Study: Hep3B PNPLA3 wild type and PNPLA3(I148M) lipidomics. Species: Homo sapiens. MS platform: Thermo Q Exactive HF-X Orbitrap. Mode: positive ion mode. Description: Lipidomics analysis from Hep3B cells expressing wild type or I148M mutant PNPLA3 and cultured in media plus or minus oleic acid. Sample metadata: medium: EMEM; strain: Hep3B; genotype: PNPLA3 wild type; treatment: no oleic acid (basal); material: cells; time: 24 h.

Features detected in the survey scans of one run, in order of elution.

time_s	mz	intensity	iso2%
1306	1975.8739	2.5e6	-
1306	245.2260	2.1e6	-
1306	235.2417	1.4e6	-
1306	219.0893	1.2e6	-
1306	218.8665	1.2e6	-
1306	249.2574	9.3e5	-
1306	689.5632	8.5e5	-
1307	673.5884	2.7e6	-
1307	724.6593	1.7e6	-
1307	218.9776	1.7e6	-
1307	452.3946	7.9e5	-
1308	1345.2493	6.6e6	53
1308	1324.1825	3.7e6	-
1308	951.8336	1.3e6	-
1308	739.7033	1.1e6	-
1308	1034.9099	9.5e5	-
1308	381.3512	9.1e5	-
1309	1951.8702	2.4e6	-
1309	1333.2463	1.7e6	-
1309	273.1845	1.2e6	-
1309	890.8518	9.6e5	-
1309	720.6648	7.3e6	-
1309	1300.2608	7.3e6	46
1309	1276.1929	2.9e6	-
1309	998.9107	1.9e6	-
1309	925.8189	1.7e6	-
1309	1062.9416	1.6e6	-
1309	824.7693	1.5e6	-
1309	723.5113	1.4e6	-
1309	1957.8357	6.5e5	-
1310	663.4533	4.0e6	15
1310	1925.8571	3.0e6	-
1310	1036.9260	2.4e6	-
1310	369.3000	9.4e5	-
1310	698.6449	8.9e5	-
1310	591.5701	8.0e5	-
1310	739.5730	7.6e5	-
1311	723.6013	5.8e6	-
1311	993.9358	3.1e6	27
1311	737.6951	1.9e6	-
1311	1005.8574	1.3e6	-
1311	370.3334	1.2e6	-
1311	369.4872	1.2e6	-
1311	369.4097	9.6e5	-
1311	367.3359	8.5e5	-
1311	625.5904	6.6e5	-
1311	1289.1331	6.4e5	-
1311	210.6408	6.0e5	-
1311	686.6541	5.9e5	-
1311	420.3322	5.6e5	-
1312	1931.8199	5.7e6	-
1312	210.3060	4.8e6	-
1312	1896.7448	4.6e6	-
1312	1272.1552	4.0e6	54
1312	210.4175	3.3e6	-
1312	210.1945	3.1e6	-
1312	301.2886	2.3e6	-
1312	210.3124	2.1e6	-
1312	210.4239	1.4e6	-
1312	1290.2098	1.3e6	-
1312	210.2009	1.2e6	-
1312	1033.9665	7.6e5	-
1312	262.2608	6.4e5	-
1313	1937.7761	1.1e6	-
1313	1996.8563	8.5e5	-
1314	864.8381	2.5e6	-
1314	751.6361	2.4e6	-
1314	680.4798	2.1e6	-
1314	713.6551	1.0e6	-
1314	899.8049	6.3e5	-
1315	1008.8961	1.6e6	-
1315	1037.9295	1.6e6	-
1315	1906.8025	1.4e6	-
1315	838.8214	1.0e6	-
1315	663.6394	8.3e5	-
1315	1292.2175	7.8e5	-
1315	977.9148	7.4e5	-
1315	565.5579	6.1e5	-
1316	1014.9300	4.5e6	-
1316	1010.9101	4.1e6	-
1316	1042.9359	4.0e6	-
1316	1007.8407	2.5e6	-
1316	1281.2174	1.9e6	54
1316	603.5345	1.9e6	-
1316	1006.8595	7.8e5	-
1316	1929.7735	2.6e6	-
1316	969.6642	1.5e6	-
1316	708.6095	1.0e6	-
1316	240.2191	9.8e5	-
1316	403.2324	8.0e5	-
1316	424.3629	7.2e5	-
1316	240.4767	5.7e5	-
1316	240.4701	5.7e5	-
1317	981.8232	6.5e6	21
1317	577.5186	6.2e6	-
1317	1903.7573	6.0e6	81
1317	1002.9415	3.8e6	-
1317	961.8057	1.7e6	-
1317	397.3827	1.2e6	-
1317	1000.9167	1.1e6	-
1317	953.2356	9.4e5	-
1317	961.7501	9.3e5	-
1317	240.2262	8.3e5	-
1317	659.5987	7.5e5	-
1317	637.6241	7.0e5	-
1317	761.5873	6.1e5	-
1318	1877.7405	3.1e6	106
1318	668.6168	2.0e6	-
1318	1935.8447	1.8e6	-
1318	556.4415	1.3e6	-
1318	717.6132	1.2e6	-
1318	743.6773	8.6e5	-
1318	371.3685	7.1e5	-
1318	303.1799	5.8e5	-
1318	246.2426	5.5e5	-
1319	850.7846	6.3e6	-
1319	1295.2339	5.5e6	55
1319	551.5032	3.7e6	-
1319	822.7534	2.8e6	-
1319	848.7700	2.7e6	-
1319	824.7679	2.2e6	-
1319	874.7865	2.0e6	-
1319	656.6336	1.5e6	-
1319	1960.8533	1.5e6	-
1319	1278.2078	1.4e6	-
1319	1335.2651	1.0e6	-
1319	930.8478	9.8e5	-
1320	1321.2496	5.2e6	59
1320	1599.4923	1.5e6	64
1320	1347.2659	1.5e6	64
1320	1573.4774	1.5e6	60
1320	633.5818	1.5e6	-
1320	702.5384	9.2e5	-
1320	1028.9160	6.7e5	-
1321	1411.2956	1.4e6	-
1321	1438.3162	9.9e5	-
1321	853.8035	6.1e5	-
1322	990.9050	7.4e6	24
1322	955.8087	4.0e6	29
1322	934.7681	2.0e6	-
1322	605.5498	1.6e6	-
1322	935.9711	1.2e6	-
1322	1689.5427	1.1e6	-
1322	777.6509	1.0e6	-
1322	383.3306	9.6e5	-
1322	1715.5594	8.1e5	61
1323	938.8926	3.2e6	-
1323	1851.7259	2.3e6	90
1323	926.5765	1.5e6	-
1323	943.2904	1.5e6	-
1323	944.3069	8.7e5	-
1323	667.6620	6.0e5	-
1323	689.6425	1.3e6	-
1323	734.6804	8.3e5	-
1323	575.5030	7.0e5	-
1323	761.6967	6.1e5	-
1324	635.5970	4.4e6	-
1324	607.5658	2.8e6	-
1324	1038.9420	2.1e6	-
1324	1825.7095	1.8e6	97
1324	579.5346	1.8e6	-
1324	482.4051	1.3e6	-
1325	964.8907	5.2e6	18
1325	929.7925	2.2e6	37
1325	549.4871	1.3e6	-
1325	1799.6967	1.2e6	-
1325	352.2457	8.2e5	-
1325	512.3009	8.1e5	-
1325	1801.6982	7.5e5	-
1325	916.9265	6.2e5	-
1326	663.6280	1.5e6	-
1326	1548.4688	6.8e5	-
1327	1005.8830	1.3e6	-
1327	1056.9520	7.3e5	-
1327	537.5355	6.9e5	-
1327	656.6335	6.6e5	-
1327	1283.2349	6.4e5	-
1327	1301.1922	6.2e5	-
1328	1295.2347	3.3e6	63
1328	523.4721	6.9e5	-
1329	979.8660	3.9e6	27
1329	1030.9365	2.2e6	36
1329	1361.2813	1.1e6	40
1329	995.8397	9.9e5	-
1330	1026.9416	8.2e5	-
1330	969.8945	7.9e5	-
1331	953.8504	2.1e6	24
1331	1004.9218	1.4e6	-
1331	675.6279	8.6e5	-
1331	969.8264	6.3e5	-
1332	1090.9747	7.9e5	-
1333	1064.9574	1.6e6	-
1335	1349.2813	3.7e6	54
1335	1380.2479	3.2e6	64
1335	1047.9830	3.2e6	33
1335	723.6773	2.0e6	-
1335	243.2109	1.8e6	-
1335	752.6912	1.7e6	-
1335	918.8844	1.5e6	30
1335	1358.2715	1.5e6	63
